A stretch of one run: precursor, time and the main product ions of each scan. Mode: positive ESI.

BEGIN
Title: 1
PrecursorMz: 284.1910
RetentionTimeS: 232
m/z (Th)	Abundance
266.215	33
266.202	11
241.036	11
210.044	11
202.086	14
193.100	12
184.076	17
170.965	10
147.094	12
143.108	33
125.101	100
125.079	10
121.094	11
119.093	14
112.113	13
107.093	17
107.084	15
105.065	14
97.106	48
95.089	16
83.086	26
69.033	13
END

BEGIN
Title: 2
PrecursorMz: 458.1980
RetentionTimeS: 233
m/z (Th)	Abundance
458.204	24
440.263	13
278.026	10
201.138	17
163.070	10
163.059	14
159.034	24
146.058	13
145.060	10
145.050	70
141.022	100
127.049	11
127.041	31
114.102	12
113.027	14
112.109	11
110.063	10
109.030	16
97.034	18
97.027	18
85.029	19
71.054	11
END

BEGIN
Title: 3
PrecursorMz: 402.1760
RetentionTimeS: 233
m/z (Th)	Abundance
384.278	14
361.209	14
357.126	18
320.089	11
280.062	13
274.141	15
270.221	14
269.101	21
256.130	12
256.115	24
229.068	100
220.166	12
215.102	13
187.057	14
184.139	13
130.086	38
128.073	11
116.074	14
112.088	14
109.105	32
109.029	24
70.066	67
END

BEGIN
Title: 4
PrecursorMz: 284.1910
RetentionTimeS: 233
m/z (Th)	Abundance
267.208	17
267.120	18
266.214	83
248.210	15
238.058	22
221.037	16
220.122	13
206.119	12
203.089	32
137.106	17
125.102	100
125.095	92
124.073	17
112.119	31
112.111	14
97.107	16
97.103	30
83.089	17
83.084	29
81.074	21
71.052	32
70.071	12
END

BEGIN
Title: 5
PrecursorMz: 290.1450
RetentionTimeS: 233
m/z (Th)	Abundance
273.202	7
273.094	6
272.184	7
272.163	13
245.137	6
244.165	10
231.151	9
227.110	6
205.114	6
205.104	6
204.104	100
202.157	9
191.120	7
189.067	13
170.098	9
164.118	12
160.114	7
158.096	14
148.111	14
125.103	7
123.050	7
122.106	7
END

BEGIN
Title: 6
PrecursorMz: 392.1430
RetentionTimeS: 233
m/z (Th)	Abundance
375.281	17
374.314	15
374.162	48
321.255	16
302.194	16
293.091	16
291.163	15
287.134	15
269.145	14
263.109	19
235.134	19
227.155	14
226.115	23
208.135	15
151.106	22
149.023	48
144.066	39
126.055	100
119.052	23
112.115	25
108.046	35
72.078	15
END

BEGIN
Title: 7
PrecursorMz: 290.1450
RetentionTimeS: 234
m/z (Th)	Abundance
272.199	38
247.118	20
246.219	13
246.159	12
234.281	11
231.869	13
219.078	17
209.134	19
209.119	11
209.092	13
208.089	12
206.088	17
204.103	100
193.074	11
191.120	32
176.075	14
148.115	33
131.051	20
130.052	31
120.083	15
91.064	12
70.061	15
END

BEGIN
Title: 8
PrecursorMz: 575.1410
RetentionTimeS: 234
m/z (Th)	Abundance
557.267	3
531.178	3
503.362	3
461.313	3
447.077	2
425.221	3
404.098	3
403.083	4
400.683	2
400.133	15
399.129	100
373.240	4
365.190	2
356.156	3
356.137	2
355.137	14
313.124	2
271.042	24
227.051	10
176.151	6
112.115	2
83.092	2
END

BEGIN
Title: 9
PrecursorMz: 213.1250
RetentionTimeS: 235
m/z (Th)	Abundance
196.117	26
178.163	20
170.100	79
168.145	23
163.055	33
155.072	28
153.073	38
149.030	45
140.139	28
136.044	19
132.083	26
131.076	100
131.067	37
130.069	86
126.039	21
110.067	19
93.072	30
92.055	47
91.054	21
84.956	19
83.089	30
80.055	35
END

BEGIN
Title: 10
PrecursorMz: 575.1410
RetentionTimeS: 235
m/z (Th)	Abundance
558.321	6
556.294	4
496.262	5
457.205	4
455.892	5
437.219	6
426.356	6
414.103	5
403.091	9
400.129	12
399.140	35
399.123	100
356.141	5
356.122	13
355.135	14
319.076	6
314.137	4
291.934	8
271.060	12
271.042	32
228.070	5
227.062	5
END

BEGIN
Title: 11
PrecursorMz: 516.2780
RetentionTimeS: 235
m/z (Th)	Abundance
499.278	53
499.256	15
498.290	45
433.103	18
331.180	14
275.113	14
261.138	25
243.124	22
234.012	13
223.101	20
220.127	17
217.111	17
175.091	18
155.068	35
145.060	19
133.084	100
131.071	14
129.056	32
125.069	16
111.045	18
99.050	22
89.060	39
END

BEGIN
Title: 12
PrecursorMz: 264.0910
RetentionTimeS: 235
m/z (Th)	Abundance
223.141	14
218.143	12
193.094	13
166.052	11
163.085	12
160.047	17
149.026	100
148.075	29
138.088	12
136.105	11
130.029	19
123.058	11
122.071	15
121.031	11
109.074	13
107.051	13
106.067	14
105.067	13
103.058	15
98.098	12
91.060	20
79.056	11
END

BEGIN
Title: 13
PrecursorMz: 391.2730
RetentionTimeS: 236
m/z (Th)	Abundance
374.309	41
373.302	38
356.299	38
355.297	62
347.288	19
339.284	23
338.269	54
337.306	18
321.262	23
320.256	100
244.162	24
239.201	29
208.141	17
208.131	26
203.178	27
169.106	17
159.047	26
149.025	43
134.102	23
126.055	55
121.031	21
72.083	25
END

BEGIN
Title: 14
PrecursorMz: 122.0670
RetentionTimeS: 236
m/z (Th)	Abundance
122.067	13
120.088	56
120.078	35
120.006	11
108.066	13
108.058	14
107.072	41
107.046	18
106.067	74
106.062	35
93.055	8
90.047	8
80.055	9
80.048	9
80.024	9
79.057	100
79.052	26
78.044	9
77.043	21
77.038	35
77.032	9
65.042	27
END

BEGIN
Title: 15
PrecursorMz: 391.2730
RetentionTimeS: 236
m/z (Th)	Abundance
374.234	27
374.162	26
373.309	72
373.207	25
355.298	54
348.137	16
338.270	100
337.278	30
321.270	19
321.259	19
320.261	39
320.248	19
309.151	23
267.136	18
237.171	22
231.173	18
161.134	19
149.021	47
144.068	17
131.095	19
126.054	46
72.086	22
END

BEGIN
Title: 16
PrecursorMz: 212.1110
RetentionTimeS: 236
m/z (Th)	Abundance
197.094	10
194.117	14
180.011	11
167.065	40
165.068	11
156.085	10
155.131	12
154.079	9
149.023	9
139.049	15
131.069	22
130.068	100
130.062	39
117.064	10
108.087	8
103.056	13
98.057	10
96.060	12
95.087	12
95.068	10
88.960	8
70.064	13
END

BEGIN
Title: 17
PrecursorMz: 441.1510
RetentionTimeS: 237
m/z (Th)	Abundance
398.244	4
343.143	4
310.215	5
310.198	11
280.140	4
276.153	22
275.152	100
275.124	5
268.137	4
257.141	6
216.102	12
184.076	6
155.097	6
149.026	4
147.054	10
147.044	25
129.119	27
129.111	50
113.087	4
112.111	4
112.092	18
112.084	11
END

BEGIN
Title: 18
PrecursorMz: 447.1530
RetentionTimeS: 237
m/z (Th)	Abundance
447.151	78
430.246	8
412.248	12
411.270	8
344.098	9
343.100	66
331.171	6
331.143	7
285.134	15
273.118	8
273.096	58
271.120	10
267.185	6
255.082	16
215.055	94
192.168	7
180.032	10
179.042	16
179.032	100
157.054	37
151.037	8
90.055	6
END

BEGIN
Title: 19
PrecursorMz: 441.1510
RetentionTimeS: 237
m/z (Th)	Abundance
424.205	6
423.243	6
387.222	5
359.146	6
329.056	5
276.153	11
276.138	8
275.152	100
257.143	10
215.084	6
184.073	8
157.045	7
147.078	5
147.046	15
129.118	65
129.112	44
119.050	5
116.073	8
114.091	6
112.092	10
112.085	5
99.008	5
END

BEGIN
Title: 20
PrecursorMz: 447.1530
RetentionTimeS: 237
m/z (Th)	Abundance
447.147	100
430.245	7
430.180	5
429.212	5
366.221	5
350.215	5
344.110	6
344.095	9
343.120	7
343.102	45
336.240	4
331.143	5
285.146	4
273.096	18
255.083	8
216.125	8
216.054	5
215.051	74
189.097	4
179.039	37
179.031	61
157.049	33
END

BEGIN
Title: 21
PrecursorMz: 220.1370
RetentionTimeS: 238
m/z (Th)	Abundance
220.136	2
176.080	2
163.130	5
162.128	100
162.091	2
148.107	3
147.106	52
146.103	11
146.094	9
146.058	2
139.050	2
135.099	3
133.055	2
133.036	3
132.081	4
129.068	3
123.056	2
121.039	7
109.103	3
107.074	10
95.078	4
94.065	3
END

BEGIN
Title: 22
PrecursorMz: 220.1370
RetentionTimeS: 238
m/z (Th)	Abundance
193.051	2
192.062	4
177.046	3
165.138	3
163.133	5
162.130	100
161.101	2
149.103	2
148.111	3
147.106	42
146.097	17
144.099	4
120.067	2
108.086	3
107.079	4
107.072	9
107.048	2
105.069	3
93.057	5
91.059	4
77.046	3
69.001	2
END

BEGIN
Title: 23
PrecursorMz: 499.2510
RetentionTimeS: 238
m/z (Th)	Abundance
482.266	50
440.193	46
432.696	48
426.207	42
422.695	75
415.716	80
361.134	100
358.101	46
321.072	41
286.053	46
283.143	43
218.162	42
184.074	48
155.028	43
136.078	51
133.090	67
118.083	62
113.026	46
112.114	50
111.044	80
99.048	76
89.060	59
END

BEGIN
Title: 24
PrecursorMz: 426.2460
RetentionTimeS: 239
m/z (Th)	Abundance
426.241	37
409.278	28
391.269	21
367.210	29
367.194	21
365.141	18
328.188	35
310.200	19
309.197	100
278.102	19
273.068	21
263.158	31
222.126	27
221.110	18
215.049	41
211.145	20
195.095	23
173.087	23
163.086	21
131.096	18
126.058	20
120.086	18
END

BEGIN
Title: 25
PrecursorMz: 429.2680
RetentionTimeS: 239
m/z (Th)	Abundance
412.223	59
411.292	62
411.268	43
393.277	100
393.239	46
375.271	59
375.255	40
366.097	58
346.232	47
341.231	36
340.231	84
279.179	71
269.071	37
239.177	36
226.159	35
215.055	57
211.146	43
146.066	45
145.097	36
143.082	47
133.089	55
72.079	32
END

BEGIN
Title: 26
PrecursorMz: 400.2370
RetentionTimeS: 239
m/z (Th)	Abundance
400.237	94
382.255	34
382.226	30
325.204	36
303.155	36
282.172	34
267.174	47
209.128	100
208.136	75
199.074	36
194.089	41
157.084	31
153.061	33
149.099	29
142.126	31
137.078	31
128.076	31
125.025	40
112.115	60
112.109	32
108.046	30
107.094	33
END

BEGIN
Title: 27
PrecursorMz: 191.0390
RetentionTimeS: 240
m/z (Th)	Abundance
150.091	48
149.092	25
148.060	15
148.050	80
147.044	64
134.057	16
133.028	94
132.058	100
121.065	14
120.059	18
119.050	59
118.040	19
117.079	15
110.062	28
107.070	18
105.033	43
103.057	13
102.049	33
91.055	90
89.038	19
79.057	24
77.037	20
END

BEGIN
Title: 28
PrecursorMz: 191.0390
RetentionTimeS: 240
m/z (Th)	Abundance
150.089	29
148.055	27
148.048	27
147.045	28
134.057	28
133.031	100
132.080	28
132.062	79
132.051	30
119.049	79
118.040	22
117.036	26
115.055	33
110.060	34
105.038	33
103.056	42
102.047	36
91.063	25
91.055	67
91.050	32
89.039	29
77.040	28
END

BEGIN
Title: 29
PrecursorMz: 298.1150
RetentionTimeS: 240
m/z (Th)	Abundance
265.096	6
221.910	13
216.076	23
216.063	100
215.095	13
211.075	13
209.120	7
202.793	7
200.066	8
186.062	10
182.159	12
182.092	6
179.126	7
172.082	30
159.122	6
148.131	7
144.165	9
141.120	15
125.069	7
114.101	7
114.092	15
81.074	7
END

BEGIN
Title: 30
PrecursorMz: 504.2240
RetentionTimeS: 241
m/z (Th)	Abundance
487.282	5
461.227	3
343.090	7
318.251	3
315.183	4
304.162	4
281.096	7
279.153	3
270.106	4
269.093	100
268.148	5
230.084	7
205.077	3
191.097	4
147.104	10
147.089	4
147.075	3
147.062	3
145.055	5
133.086	6
103.043	15
89.062	9
END

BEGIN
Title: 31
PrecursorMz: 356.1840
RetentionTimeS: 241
m/z (Th)	Abundance
356.186	18
280.071	16
275.160	22
256.094	15
255.168	49
213.162	37
173.096	78
173.089	31
169.138	20
169.131	32
156.150	16
156.142	21
154.122	25
147.067	23
146.061	19
140.110	22
125.099	14
116.071	100
114.093	14
112.112	22
110.071	27
95.039	21
END

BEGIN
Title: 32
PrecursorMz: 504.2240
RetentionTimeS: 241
m/z (Th)	Abundance
487.149	6
486.303	5
457.291	5
445.194	5
378.271	5
347.221	5
343.097	14
339.091	5
329.195	13
323.139	6
309.139	6
306.140	5
279.150	5
269.093	100
228.045	8
185.141	7
172.125	7
148.069	5
134.085	4
133.087	5
103.079	5
103.038	8
END

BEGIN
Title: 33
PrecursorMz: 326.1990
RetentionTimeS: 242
m/z (Th)	Abundance
309.186	10
308.263	12
308.219	20
245.070	17
244.111	10
244.097	13
244.061	100
227.161	10
226.155	10
226.050	73
209.131	11
208.131	20
207.147	13
191.104	13
164.116	16
163.111	12
148.114	13
142.129	10
133.108	10
121.035	21
114.092	18
112.112	14
END

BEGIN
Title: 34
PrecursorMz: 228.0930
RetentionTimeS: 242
m/z (Th)	Abundance
184.081	10
167.080	9
166.125	9
155.069	10
155.063	7
154.071	7
146.047	11
145.063	9
138.137	9
129.069	19
128.035	100
117.937	8
110.099	8
110.024	8
100.958	8
100.114	9
100.043	7
92.060	8
83.083	13
81.044	9
72.048	8
55.060	30
END

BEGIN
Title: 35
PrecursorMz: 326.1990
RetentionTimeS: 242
m/z (Th)	Abundance
309.223	9
308.220	19
281.108	9
253.135	8
245.063	18
244.080	19
244.063	100
226.151	18
226.064	15
226.046	62
210.065	18
209.130	13
208.137	19
207.147	11
190.134	9
177.052	12
147.117	9
128.069	9
112.112	12
107.085	8
107.047	9
70.065	14
END

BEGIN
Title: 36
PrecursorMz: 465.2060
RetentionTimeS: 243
m/z (Th)	Abundance
447.287	65
435.677	41
430.304	42
422.289	100
421.201	53
409.119	49
401.197	91
395.191	43
347.112	85
335.131	51
333.173	49
320.219	54
311.141	62
304.125	77
268.078	66
223.150	60
218.137	86
217.136	38
205.089	38
179.096	52
157.059	60
89.050	80
END

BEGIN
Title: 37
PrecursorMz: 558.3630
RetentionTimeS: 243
m/z (Th)	Abundance
541.303	11
540.350	12
536.273	31
477.304	16
460.284	12
459.306	15
441.137	18
424.143	12
413.205	10
347.231	16
281.104	10
226.109	12
185.171	16
177.110	18
157.108	12
143.110	16
133.087	12
109.063	10
100.123	18
100.117	93
100.109	100
96.045	12
END

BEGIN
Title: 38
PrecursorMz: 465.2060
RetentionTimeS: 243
m/z (Th)	Abundance
448.138	72
447.284	97
430.199	78
420.182	56
377.177	80
371.093	49
369.138	100
317.076	54
276.162	55
262.087	69
254.143	52
254.053	56
250.097	55
232.119	63
214.119	48
207.059	56
195.040	86
184.070	51
165.132	49
157.046	46
153.083	56
117.072	66
END

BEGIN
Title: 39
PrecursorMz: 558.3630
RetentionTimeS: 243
m/z (Th)	Abundance
522.357	7
521.218	10
516.235	11
492.863	11
459.135	7
448.258	7
405.260	6
375.274	10
367.064	7
299.127	17
285.083	7
271.125	10
241.023	6
236.132	6
227.185	6
157.108	8
143.081	7
133.089	10
111.073	7
100.118	46
100.111	100
86.099	8
END

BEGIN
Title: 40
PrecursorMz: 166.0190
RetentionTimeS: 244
m/z (Th)	Abundance
151.062	6
151.031	76
151.022	25
150.056	9
134.031	5
128.069	7
123.046	8
122.060	18
110.061	100
107.038	89
106.029	20
95.056	20
95.050	44
95.041	26
95.035	44
95.022	6
84.969	10
84.962	34
84.957	17
78.037	5
67.043	12
65.044	8
END

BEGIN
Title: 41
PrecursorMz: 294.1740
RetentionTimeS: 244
m/z (Th)	Abundance
277.194	14
262.155	11
235.190	63
234.195	13
234.184	45
220.174	41
217.189	24
214.098	23
212.129	11
207.006	15
167.130	10
166.124	100
154.087	36
152.108	64
151.104	12
148.112	36
136.077	12
124.114	45
115.114	14
112.083	32
110.097	21
109.101	13
END

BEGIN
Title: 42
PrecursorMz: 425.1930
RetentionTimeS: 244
m/z (Th)	Abundance
408.314	38
408.250	17
408.170	21
354.206	17
335.137	17
298.107	17
296.093	23
295.095	69
277.098	51
277.087	100
273.166	17
265.092	36
241.199	26
222.122	20
215.097	25
208.061	18
207.067	29
170.929	22
157.113	33
149.106	18
132.064	18
107.049	19
END

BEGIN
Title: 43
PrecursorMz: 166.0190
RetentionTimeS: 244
m/z (Th)	Abundance
152.041	6
151.026	42
138.057	7
133.017	7
123.048	6
123.041	4
123.026	4
122.061	6
121.052	5
110.062	100
108.051	8
107.045	15
107.035	41
106.031	9
106.024	5
95.053	28
95.048	43
95.037	65
84.963	12
84.957	8
79.044	12
78.042	8
END

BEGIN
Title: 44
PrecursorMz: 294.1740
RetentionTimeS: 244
m/z (Th)	Abundance
294.176	18
276.195	17
249.055	19
236.195	28
235.194	55
235.184	36
234.190	100
234.178	49
220.170	42
217.183	29
212.127	25
212.115	35
166.124	81
154.095	24
152.115	26
152.108	59
148.118	23
148.111	55
135.104	18
131.083	21
124.113	53
83.092	19
END

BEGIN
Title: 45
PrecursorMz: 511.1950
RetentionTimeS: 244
m/z (Th)	Abundance
503.159	29
498.114	28
454.229	36
453.137	48
412.240	27
393.187	30
384.132	42
358.271	29
340.253	28
334.950	27
316.178	100
316.166	31
311.122	26
265.132	28
241.164	90
237.089	34
235.982	38
174.150	41
172.134	49
171.128	38
127.079	34
100.114	33
END

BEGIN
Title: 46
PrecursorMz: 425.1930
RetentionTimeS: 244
m/z (Th)	Abundance
407.168	47
390.260	30
360.217	30
356.856	29
350.114	36
324.112	34
312.660	43
310.185	35
303.184	30
295.104	100
295.090	67
278.109	42
277.080	77
239.128	29
232.111	36
229.143	27
187.114	46
183.045	29
172.117	74
131.129	45
111.049	28
86.095	31
END

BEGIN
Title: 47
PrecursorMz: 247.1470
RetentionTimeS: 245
m/z (Th)	Abundance
230.162	6
189.137	7
188.153	5
181.058	8
166.109	9
166.083	23
165.103	100
163.075	6
162.124	7
160.117	18
157.070	5
147.096	9
145.073	6
135.094	9
124.093	6
120.085	16
117.067	5
112.114	23
108.083	6
108.046	7
105.071	10
97.986	6
END

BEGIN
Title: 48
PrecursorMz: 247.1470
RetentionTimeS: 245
m/z (Th)	Abundance
231.120	67
231.063	67
203.170	71
191.085	48
174.123	33
166.114	70
166.094	45
166.086	37
165.105	100
165.097	91
165.065	35
162.127	34
159.124	82
150.130	36
150.090	90
147.092	67
146.098	67
146.080	44
132.086	49
131.048	35
120.080	48
115.056	37
END

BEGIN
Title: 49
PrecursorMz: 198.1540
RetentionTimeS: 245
m/z (Th)	Abundance
196.118	13
183.065	7
182.095	13
170.040	12
161.030	8
141.070	7
117.110	8
116.982	9
116.113	21
116.105	62
99.104	12
98.098	23
95.087	13
93.070	8
91.060	9
91.051	18
84.098	12
83.085	31
81.071	100
79.058	35
79.053	14
77.044	31
END

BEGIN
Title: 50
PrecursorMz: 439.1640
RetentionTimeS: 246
m/z (Th)	Abundance
423.176	28
422.193	8
422.164	32
422.124	9
421.192	11
323.095	100
309.117	14
307.046	8
291.189	8
291.077	11
291.064	18
265.095	19
265.086	39
257.061	9
237.089	8
219.054	10
201.059	30
188.135	16
179.075	8
151.086	8
114.107	9
100.113	8
END

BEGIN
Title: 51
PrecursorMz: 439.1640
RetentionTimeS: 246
m/z (Th)	Abundance
422.263	15
422.224	37
422.172	50
422.152	39
421.245	18
323.115	19
323.096	100
323.079	31
303.146	14
291.063	15
283.097	16
283.081	20
266.094	21
265.091	32
265.081	71
256.064	21
234.160	21
218.134	15
201.056	89
194.126	22
185.141	18
72.083	37
END

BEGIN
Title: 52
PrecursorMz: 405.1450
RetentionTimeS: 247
m/z (Th)	Abundance
361.258	16
348.171	26
347.183	36
347.170	100
345.114	11
322.248	16
280.173	11
255.123	21
250.951	12
250.122	12
245.133	15
241.145	15
232.097	12
231.092	19
229.013	13
224.124	11
220.189	20
207.070	22
149.023	46
140.091	14
137.065	10
83.090	19
END

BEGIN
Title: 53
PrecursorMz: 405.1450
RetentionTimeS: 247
m/z (Th)	Abundance
388.203	27
387.237	37
387.148	17
348.175	32
347.168	100
324.143	14
299.145	18
283.150	15
276.733	16
267.170	16
255.121	20
241.149	33
231.103	15
209.034	20
204.103	15
162.063	14
159.084	16
153.086	32
149.025	59
129.073	15
129.058	23
112.114	19
END

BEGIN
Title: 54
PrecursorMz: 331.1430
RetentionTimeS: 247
m/z (Th)	Abundance
314.222	11
314.187	12
314.123	10
251.147	7
250.115	10
233.107	17
227.102	9
225.073	14
217.106	100
212.055	7
205.135	9
201.028	9
191.070	21
165.096	8
163.083	7
140.013	9
139.004	25
135.045	10
129.068	8
121.105	7
111.010	8
93.071	7
END

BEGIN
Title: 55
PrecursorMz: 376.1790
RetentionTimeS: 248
m/z (Th)	Abundance
376.177	71
358.224	97
340.225	34
340.212	59
335.117	28
317.190	48
283.067	34
258.178	29
257.106	44
256.095	47
255.066	100
227.073	45
209.060	76
209.051	29
208.146	35
208.136	31
136.084	26
135.054	29
126.065	59
126.054	48
86.102	33
84.048	34
END

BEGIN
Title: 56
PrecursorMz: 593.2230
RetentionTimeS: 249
m/z (Th)	Abundance
576.305	100
576.218	29
575.298	44
558.294	31
557.280	21
553.920	22
553.274	25
535.251	100
494.229	25
465.301	23
445.660	22
429.162	28
418.275	25
413.290	23
384.204	41
320.154	28
289.160	19
232.109	39
226.115	21
190.126	24
170.101	18
145.060	39
END

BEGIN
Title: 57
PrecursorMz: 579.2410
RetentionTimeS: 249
m/z (Th)	Abundance
521.267	69
514.481	48
507.312	32
505.777	35
480.677	38
479.318	36
473.233	33
414.160	43
404.267	100
404.163	69
403.171	79
379.780	34
364.192	34
303.810	70
301.077	77
263.212	36
246.087	59
237.073	39
211.142	31
211.066	34
117.098	32
70.069	36
END

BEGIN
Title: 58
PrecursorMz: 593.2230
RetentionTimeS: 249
m/z (Th)	Abundance
576.309	96
576.279	68
575.344	84
575.242	53
558.282	49
535.246	86
535.219	48
495.178	49
494.166	43
487.586	47
429.241	51
427.242	50
418.263	100
418.241	47
364.183	47
329.104	42
318.135	58
316.027	65
278.708	42
207.066	92
151.036	61
70.070	49
END

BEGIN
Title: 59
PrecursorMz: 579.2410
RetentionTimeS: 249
m/z (Th)	Abundance
562.266	24
561.303	38
561.281	21
552.349	21
539.295	34
496.852	30
487.215	21
404.257	75
403.162	100
400.747	22
399.206	30
371.079	25
360.163	26
359.175	29
359.160	20
316.170	34
307.082	20
306.127	25
301.133	24
292.162	21
263.122	30
172.068	25
END

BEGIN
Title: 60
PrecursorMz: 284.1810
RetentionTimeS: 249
m/z (Th)	Abundance
267.219	16
266.218	17
171.110	10
168.082	23
168.040	9
166.130	11
162.131	18
158.118	8
148.129	16
143.108	26
143.102	8
142.123	8
125.096	100
124.115	10
112.116	18
109.105	11
109.059	8
107.087	32
97.103	14
97.096	10
83.088	8
81.069	10
END

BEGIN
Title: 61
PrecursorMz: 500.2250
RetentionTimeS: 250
m/z (Th)	Abundance
483.156	19
482.177	13
465.316	21
396.167	14
373.169	34
330.106	17
326.110	13
316.196	30
316.176	70
277.122	15
251.065	17
234.103	15
229.162	23
220.147	17
216.139	14
211.164	21
201.134	21
185.080	100
132.120	40
114.094	19
112.121	25
112.107	17
END

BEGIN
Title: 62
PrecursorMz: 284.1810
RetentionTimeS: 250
m/z (Th)	Abundance
266.211	30
202.088	10
184.136	8
166.123	39
155.109	8
149.105	6
149.092	7
143.114	30
143.106	20
142.128	9
142.120	6
140.112	10
126.101	12
125.097	100
114.093	6
112.116	14
112.110	16
109.066	13
107.093	8
107.085	16
97.102	14
96.080	7
END

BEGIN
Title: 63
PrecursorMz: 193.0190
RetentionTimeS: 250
m/z (Th)	Abundance
191.074	3
179.079	4
165.067	2
150.036	2
150.027	9
149.030	47
149.022	100
135.068	3
122.033	2
121.069	4
121.035	36
121.027	34
111.100	3
111.092	2
108.032	2
107.050	7
101.995	3
93.040	9
93.034	10
79.054	5
65.041	3
65.034	2
END

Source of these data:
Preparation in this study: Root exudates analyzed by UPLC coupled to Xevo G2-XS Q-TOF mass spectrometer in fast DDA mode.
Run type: pooled QC
Data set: CoverCrop RootExudates LCMS/MS DDA
Repository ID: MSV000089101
